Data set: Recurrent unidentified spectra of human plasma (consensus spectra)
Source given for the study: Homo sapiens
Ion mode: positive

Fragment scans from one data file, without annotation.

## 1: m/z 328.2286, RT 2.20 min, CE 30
major [>30%]: m/z 102.0914 154.0862 256.1833
moderate [5-30%]: m/z 58.0651 72.0808 145.1335 153.1023 171.1127 172.0968 196.1446 197.1285 214.1554 265.1985 283.2632 319.2233
minor [<5%]: m/z 103.0947 155.0895 184.1206 247.1783 297.2282 315.2391 328.2283

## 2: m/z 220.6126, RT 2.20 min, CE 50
major [>30%]: m/z 56.9649 101.9764 153.1022 154.0863 159.0678 168.0732 184.0281 208.0758
moderate [5-30%]: m/z 55.9345 83.9658 84.9598 87.9607 90.9478 135.0917 150.0625 153.0679 166.0175 183.0441 192.9112 197.0598 202.0388 209.0598

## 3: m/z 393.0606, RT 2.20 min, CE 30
major [>30%]: m/z 192.0327 210.0434 265.0476 266.0333
moderate [5-30%]: m/z 80.9471 147.0757 149.0226 158.9958 177.0066 202.9857 204.0328 220.9964 221.0592 222.0434 247.0382 248.0226 265.0607 276.0543 283.0714 284.0442 289.0273 331.0703

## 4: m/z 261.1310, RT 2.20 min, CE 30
major [>30%]: m/z 261.1309
moderate [5-30%]: m/z 181.0185 209.0136
minor [<5%]: m/z 56.9648 70.0651 84.0443 84.0807 84.9596 85.0284 107.0729 115.9639 127.0866 130.0496 158.9964 173.0120 174.9914 177.0068 180.1019 182.0551 193.0021 202.1185 237.9082

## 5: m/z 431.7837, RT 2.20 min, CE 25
major [>30%]: m/z 431.7840
moderate [5-30%]: m/z 98.9840 154.0863 171.1126 172.0970 208.9531 215.1389 337.7260 385.2450 387.2610 401.2579 422.7786 423.2799
minor [<5%]: m/z 80.9479 197.1286 210.9499 214.1553 232.1653 288.1915 346.2385 386.2470 401.7578

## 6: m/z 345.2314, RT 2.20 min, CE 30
major [>30%]: m/z 154.0861 172.0967 196.1444
moderate [5-30%]: m/z 102.0914 118.0862 135.1126 153.1023 155.0895 171.1127 184.1207 197.1284 214.1549 242.1678 243.1616 251.1733 287.2077 288.1918 305.2183 331.2337
minor [<5%]: m/z 197.1476 221.1393 270.1812

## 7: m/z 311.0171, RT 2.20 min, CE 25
major [>30%]: m/z 176.9693 193.0269 194.0110 221.0219 238.0009 265.9957
moderate [5-30%]: m/z 159.9692 188.9691 193.9749 194.0798 210.0060 219.9902 221.9143 222.0060 222.0174 259.8737 265.0124 283.0214 283.8704 293.0544 293.9907 300.8170

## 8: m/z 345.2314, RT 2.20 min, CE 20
major [>30%]: m/z 251.1733 345.2314
moderate [5-30%]: m/z 118.0863 135.1128 154.0861 171.1128 172.0968 196.1445 214.1549 305.2183 314.7051 336.2262 336.7167
minor [<5%]: m/z 102.0911 197.1284 215.1390 242.1678 243.1618 315.2072 327.7128 337.2197 342.2024

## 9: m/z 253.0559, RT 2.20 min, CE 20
major [>30%]: m/z 236.0294
moderate [5-30%]: m/z 62.9814 117.9872 233.0500 237.0329 251.0607 253.0559
minor [<5%]: m/z 81.0695 95.0853 104.1067 109.1009 168.0105 174.9686 180.0395 198.0503 209.0006 224.9685

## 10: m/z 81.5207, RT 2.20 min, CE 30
major [>30%]: m/z 56.9648
moderate [5-30%]: m/z 53.0386 54.0339 55.0543 79.0544
minor [<5%]: m/z 60.9577 62.9899 65.0386 67.0417 74.9754

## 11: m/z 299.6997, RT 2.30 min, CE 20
major [>30%]: m/z 154.0863 215.1391 269.1734 299.6997
moderate [5-30%]: m/z 172.0968 197.1285 290.6944
minor [<5%]: m/z 62.0601 155.0896 171.1128 173.1002 184.1207 196.1446 206.1434 214.1550 216.1426 232.1656 263.2371 270.1764 281.6893 291.1866 291.6863

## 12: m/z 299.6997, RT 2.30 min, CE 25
major [>30%]: m/z 154.0862 172.0968 184.1206 215.1390 269.1733
moderate [5-30%]: m/z 155.0895 171.1128 196.1445 197.1284 206.1434 214.1550 290.6944 291.1857 299.6996
minor [<5%]: m/z 62.0601 110.0965 153.1022 173.1003 216.1426 260.1682 270.1766 281.6890

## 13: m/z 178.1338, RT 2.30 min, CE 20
major [>30%]: m/z 178.1339
minor [<5%]: m/z 113.9637 116.9746 131.9743 132.9696

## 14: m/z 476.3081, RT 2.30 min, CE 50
major [>30%]: m/z 154.0863
moderate [5-30%]: m/z 118.0863 153.1024 171.1129 172.0969 196.1446 197.1286
minor [<5%]: m/z 82.0652 100.0758 110.0601 110.0965 126.0914 135.1129 136.0757 155.0895 214.1551 215.1391 227.1392 245.1497 324.1919

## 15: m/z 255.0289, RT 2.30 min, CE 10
major [>30%]: m/z 255.0287
moderate [5-30%]: m/z 237.0181
minor [<5%]: m/z 80.9479 123.0553 213.9796 219.2104 231.9334 232.9278 233.0513 236.9388 237.2213 238.0220 245.0068

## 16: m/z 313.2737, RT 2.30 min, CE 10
major [>30%]: m/z 313.2735
minor [<5%]: m/z 91.0541 149.0230 172.0967 248.9004 295.1936 295.2265

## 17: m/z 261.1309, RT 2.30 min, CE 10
major [>30%]: m/z 261.1309
minor [<5%]: m/z 80.9477 135.0027 219.0175 219.9661 237.9083 238.0155 243.1344

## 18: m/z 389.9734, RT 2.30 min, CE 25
major [>30%]: m/z 291.9724 301.9931 345.9830
moderate [5-30%]: m/z 233.0436 243.0319 273.9618 279.0032 299.9721 346.9862 362.9793 363.9876 380.9904 389.9727
minor [<5%]: m/z 132.0019 218.9555 246.9509 264.9617 273.0389 276.0139 317.9818 320.0015 332.9755

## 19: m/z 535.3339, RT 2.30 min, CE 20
major [>30%]: m/z 535.3338
moderate [5-30%]: m/z 416.2386
minor [<5%]: m/z 172.0965 245.1493 372.2123 518.3188

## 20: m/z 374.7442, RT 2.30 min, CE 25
major [>30%]: m/z 102.0914 172.0968 374.7442
moderate [5-30%]: m/z 154.0862 173.1001 263.1601 288.1917 289.1994 290.2073
minor [<5%]: m/z 58.0652 103.0947 155.0895 197.1284 244.1695 245.1495 264.1635 270.1814 272.1968 289.7011 297.2285 302.2072 315.2390

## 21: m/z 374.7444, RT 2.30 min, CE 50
major [>30%]: m/z 102.0914 154.0863 172.0969
moderate [5-30%]: m/z 58.0652 82.0652 110.0601 110.0965 126.0914 155.0896 197.1285
minor [<5%]: m/z 83.0492 84.0809 100.0757 103.0947 118.0863 153.1023 173.1002 196.1446 198.1320 245.1497 270.1812 297.2285

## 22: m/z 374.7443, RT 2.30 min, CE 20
major [>30%]: m/z 172.0968 374.7444
moderate [5-30%]: m/z 102.0914 263.1602 289.1996
minor [<5%]: m/z 58.0652 154.0863 173.1002 197.1285 264.1639 272.1965 288.1918 289.7013 290.2074 352.2147

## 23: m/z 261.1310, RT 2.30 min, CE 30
major [>30%]: m/z 261.1309
moderate [5-30%]: m/z 135.0551 136.0391 189.0068
minor [<5%]: m/z 56.9645 80.9476 84.0805 84.9595 86.0961 98.9751 116.9857 132.9580 134.9961 149.0120 150.9687 158.9964 170.9962 174.9911 175.0275 177.0068 193.0019 242.9616

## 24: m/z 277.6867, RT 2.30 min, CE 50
major [>30%]: m/z 153.1023 154.0863 171.1128 196.1445
moderate [5-30%]: m/z 82.0652 99.0679 110.0601 110.0965 126.0914 155.0896 175.1154 184.1207 197.1285 214.1551
minor [<5%]: m/z 55.0543 56.9649 83.0492 108.0808 125.1074 136.0757 172.1163 197.1480

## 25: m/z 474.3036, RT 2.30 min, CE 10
major [>30%]: m/z 474.3031

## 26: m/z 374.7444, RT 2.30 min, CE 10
major [>30%]: m/z 374.7446
minor [<5%]: m/z 172.0968

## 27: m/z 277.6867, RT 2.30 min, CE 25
major [>30%]: m/z 154.0863 184.1207 269.1734
moderate [5-30%]: m/z 171.1128 196.1445 205.1498 260.1681
minor [<5%]: m/z 153.1023 155.0896 172.1163 175.1154 197.1286 214.1551 270.1764

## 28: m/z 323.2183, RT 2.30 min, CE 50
major [>30%]: m/z 154.0862
moderate [5-30%]: m/z 82.0652 110.0602 110.0965 118.0863 126.0913 153.1023 155.0896 171.1127 184.1208 196.1445 197.1285
minor [<5%]: m/z 55.0542 56.9647 81.0699 95.0855 99.0678 100.0756 136.0756 149.0120 172.0969 214.1552

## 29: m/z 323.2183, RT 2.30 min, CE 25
major [>30%]: m/z 154.0862 171.1127 269.1731 314.7046
moderate [5-30%]: m/z 149.0118 153.1020 155.0893 172.0967 184.1206 197.1282 215.1389 230.1536 260.1678 305.6994 306.1919 314.2125 315.2061 323.2209
minor [<5%]: m/z 131.0013 217.0386 221.1388 270.1777

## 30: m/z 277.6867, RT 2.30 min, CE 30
major [>30%]: m/z 154.0863 171.1128 184.1207 269.1733
moderate [5-30%]: m/z 153.1023 155.0895 175.1154 196.1445 205.1497 214.1551 260.1680
minor [<5%]: m/z 82.0652 110.0601 126.0914 136.0757 143.0017 161.0120 172.1163 197.1285 197.1476 235.1692 270.1762

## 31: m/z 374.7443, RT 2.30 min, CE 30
major [>30%]: m/z 102.0914 154.0862 172.0968
moderate [5-30%]: m/z 58.0651 173.1001 197.1285 263.1602 288.1918 290.2075
minor [<5%]: m/z 103.0947 118.0862 155.0896 244.1697 245.1496 246.1336 270.1812 272.1971 289.1993 297.2285 315.2390 367.2344 374.7443

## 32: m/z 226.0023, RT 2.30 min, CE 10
major [>30%]: m/z 202.9862 220.9968
moderate [5-30%]: m/z 113.9634 158.9963 161.9694 177.0068 195.0174 220.9060 226.0034
minor [<5%]: m/z 90.9763 131.9738 143.9588 154.9900 158.9638 184.9854 202.8954 203.0222 203.9029 203.9588 208.8827 208.9438 222.0002

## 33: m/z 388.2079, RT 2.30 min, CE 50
major [>30%]: m/z 100.0393 144.0655 154.0863
moderate [5-30%]: m/z 56.0496 82.0652 88.0393 110.0600 110.0965 126.0914 155.0896 172.0968 173.0921 197.1284 261.1442
minor [<5%]: m/z 55.0542 58.0652 70.0652 81.0698 95.0855 102.0914 199.1080 235.1292

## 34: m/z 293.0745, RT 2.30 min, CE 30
major [>30%]: m/z 161.0322
moderate [5-30%]: m/z 293.0743
minor [<5%]: m/z 72.0810 81.0700 84.0446 85.0285 86.0966 88.0394 95.0856 107.0493 110.0714 120.0807 132.1019 136.0757 149.0234 162.0356 163.0390 209.0010 227.0114 230.1386 258.1335 276.1445

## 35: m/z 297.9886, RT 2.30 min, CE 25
major [>30%]: m/z 152.0581 226.0036
moderate [5-30%]: m/z 84.9598 135.0316 136.0395 228.9916 247.0020 255.8819 257.8766 275.8436
minor [<5%]: m/z 153.0606 198.0087 203.9036 207.9925 221.9135 226.8930 227.0080 246.8983 254.8973 255.0289 265.8525 274.8521

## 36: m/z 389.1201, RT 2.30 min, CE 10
major [>30%]: m/z 209.0919 389.1196
moderate [5-30%]: m/z 316.1039 345.9976 346.9591 370.9596 372.0938
minor [<5%]: m/z 88.0392 96.0442 147.1127 197.9831 210.0956 253.0557 258.0182 258.9801 342.9321 346.1144 349.0437 358.9600 370.3527 373.0976 376.9702

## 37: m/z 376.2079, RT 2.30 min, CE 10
major [>30%]: m/z 376.2078
minor [<5%]: m/z 358.1980

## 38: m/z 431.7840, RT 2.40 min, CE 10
major [>30%]: m/z 431.7840
minor [<5%]: m/z 430.8878 431.2471 431.2904 431.2948

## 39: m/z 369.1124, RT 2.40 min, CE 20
major [>30%]: m/z 222.0437 240.0543 369.1122
moderate [5-30%]: m/z 351.1016
minor [<5%]: m/z 135.1167 147.1167 161.1323 178.0538 196.0644 204.0330 223.0472 241.0577 278.0574 324.0909 352.1050

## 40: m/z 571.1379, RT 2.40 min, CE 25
major [>30%]: m/z 242.9950 407.0662
moderate [5-30%]: m/z 210.0498 243.9984 362.0686 408.0693
minor [<5%]: m/z 120.0803 188.0679 259.9976 363.0717 423.9777 425.0738 481.0834

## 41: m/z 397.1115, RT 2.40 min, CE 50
major [>30%]: m/z 210.0499
moderate [5-30%]: m/z 56.9645 120.0804
minor [<5%]: m/z 51.9396 62.9813 91.0538 103.0539 110.0709 118.9950 121.0838 171.0131 175.0076 177.0079 178.0537 179.0156 189.0240 193.0182 196.0642 211.0534 222.0436 222.9650 240.0541

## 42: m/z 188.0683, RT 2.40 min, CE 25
major [>30%]: m/z 56.9649 84.9598 142.1226 142.1590 166.0075 188.0689
moderate [5-30%]: m/z 55.9345 70.0652 72.0809 84.0808 86.0601 86.0965 88.0216 91.0543 102.9703 106.0652 118.0651 118.9673 119.9752 128.0705 142.0862 146.0600

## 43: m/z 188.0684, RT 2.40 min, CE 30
major [>30%]: m/z 56.9647 84.9596 106.0650
moderate [5-30%]: m/z 55.9342 70.0650 84.0806 86.0599 86.0963 88.0214 91.0541 93.0572 100.9908 102.9701 107.0684 118.0650 118.9672 119.9751 142.1225 142.1588 146.0598 166.0075 188.0699

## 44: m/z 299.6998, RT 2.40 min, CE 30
major [>30%]: m/z 154.0862 184.1206
moderate [5-30%]: m/z 153.1023 155.0895 171.1128 172.0968 196.1445 197.1285 206.1434 214.1550 215.1391 269.1733
minor [<5%]: m/z 62.0601 81.0699 95.0855 110.0964 126.0913 144.1019 173.1003 175.1154 239.1865 290.6944

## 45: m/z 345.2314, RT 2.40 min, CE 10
major [>30%]: m/z 345.2314
minor [<5%]: m/z 336.2269

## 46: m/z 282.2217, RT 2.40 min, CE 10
major [>30%]: m/z 282.2216
minor [<5%]: m/z 89.0596 133.0857 169.9898 177.1120 241.8838 241.9743 259.8943 265.0233

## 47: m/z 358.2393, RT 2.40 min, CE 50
major [>30%]: m/z 154.0863
moderate [5-30%]: m/z 82.0652 110.0601 110.0965 118.0863 126.0914 153.1023 155.0896 196.1445 197.1285 214.1549 215.1392
minor [<5%]: m/z 62.0601 100.0758 136.0758 144.1019 171.1128 172.0969 175.1154 179.1180 198.1320 270.1813

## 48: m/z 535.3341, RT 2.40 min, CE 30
major [>30%]: m/z 172.0968 245.1496 372.2130 535.3340
moderate [5-30%]: m/z 154.0862 201.1234 343.1861 416.2391
minor [<5%]: m/z 102.0912 120.1018 173.1001 215.1390 226.1551 227.1393 244.1653 246.1529 264.2684 354.2021 373.2164 417.2424

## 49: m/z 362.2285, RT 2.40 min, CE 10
major [>30%]: m/z 362.2285
minor [<5%]: m/z 172.0967

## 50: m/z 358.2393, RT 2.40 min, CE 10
major [>30%]: m/z 358.2393
minor [<5%]: m/z 215.1390 341.3048

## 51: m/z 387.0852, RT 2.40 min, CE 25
major [>30%]: m/z 178.0162 179.0241 196.0267 222.0061 223.0139
moderate [5-30%]: m/z 120.0808 176.0007 176.0159 177.0083 179.0001 193.0270 194.0111 195.0427 224.0181 239.0192 240.0163 241.0245 296.0303 314.0686 343.0951 387.0854
minor [<5%]: m/z 238.0160

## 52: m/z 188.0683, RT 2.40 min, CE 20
major [>30%]: m/z 102.0546 188.0680
moderate [5-30%]: m/z 56.0488 56.9642 84.9591 119.9748 146.0597 166.0076
minor [<5%]: m/z 58.0645 70.0645 88.0209 113.9633 114.0544 118.9668 121.9723 131.9739 142.1223 143.0812 160.0600 178.2287

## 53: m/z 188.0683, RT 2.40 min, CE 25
major [>30%]: m/z 56.0489 56.9642 102.0546 119.9748 166.0075
moderate [5-30%]: m/z 55.9337 58.0645 70.0645 84.9592 85.0755 88.0211 91.0536 106.0647 107.0679 113.9631 118.0646 118.9670 121.9722 130.0494 131.9737 142.0734 146.0597

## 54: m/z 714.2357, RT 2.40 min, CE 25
major [>30%]: m/z 210.0504 340.0869
moderate [5-30%]: m/z 175.0081 193.0186 211.0539 294.0815 385.0845
minor [<5%]: m/z 117.9878 188.0683 203.0032 221.0136 239.0242 295.0846 341.0896 384.0763 384.9271 385.9297 386.0885 527.0089 578.1539 594.2618 623.0138

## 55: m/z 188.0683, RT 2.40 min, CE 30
major [>30%]: m/z 56.0489 56.9642 102.0545 106.0647 142.0735 166.0074
moderate [5-30%]: m/z 55.9338 58.0645 70.0644 84.9592 85.0755 88.0210 91.0535 93.0569 97.0756 107.0681 118.0645 118.9671 119.9748 130.0496 131.0810 146.0597

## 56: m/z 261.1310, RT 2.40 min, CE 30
major [>30%]: m/z 261.1309
minor [<5%]: m/z 56.9639 84.0435 84.0800 84.9589 115.9634 120.0800 132.9689 136.0387 143.0486 150.0069 158.9960 174.9910 175.9075 176.0153 177.0067 189.0542 193.0018 215.0334 220.9062 233.0443 237.9083

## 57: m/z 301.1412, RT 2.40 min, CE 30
major [>30%]: m/z 85.0286 113.0598 197.0809 222.0437 240.0544
moderate [5-30%]: m/z 60.0810 71.0493 72.0810 81.0700 84.0809 86.0966 120.0809 141.0547 157.1336 159.0651 178.0539 189.0158 190.9532 196.0646 225.0759 243.0861 274.9889

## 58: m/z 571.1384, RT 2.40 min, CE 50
major [>30%]: m/z 168.9427 225.9682 242.9948
moderate [5-30%]: m/z 122.9372 142.0621 210.0496 214.9999 244.0027 259.9979 260.9703 296.0114 307.0273 333.0067 335.0220 351.0173 353.0329 404.0439 422.0545 425.0696 465.0645 480.0753 481.0830

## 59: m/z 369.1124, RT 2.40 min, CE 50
major [>30%]: m/z 56.9645 178.0538
moderate [5-30%]: m/z 176.0382 194.0487 196.0644 204.0331 222.0437
minor [<5%]: m/z 74.9751 81.0696 95.0853 109.1009 147.1166 149.0272 167.0378 179.0572 223.0472 240.0543

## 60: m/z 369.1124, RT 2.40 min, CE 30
major [>30%]: m/z 178.0537 222.0436 240.0543
moderate [5-30%]: m/z 56.9644 196.0643 204.0330 223.0472 369.1123
minor [<5%]: m/z 109.1009 147.1166 161.1322 179.0572 241.0578 278.0574 351.1017
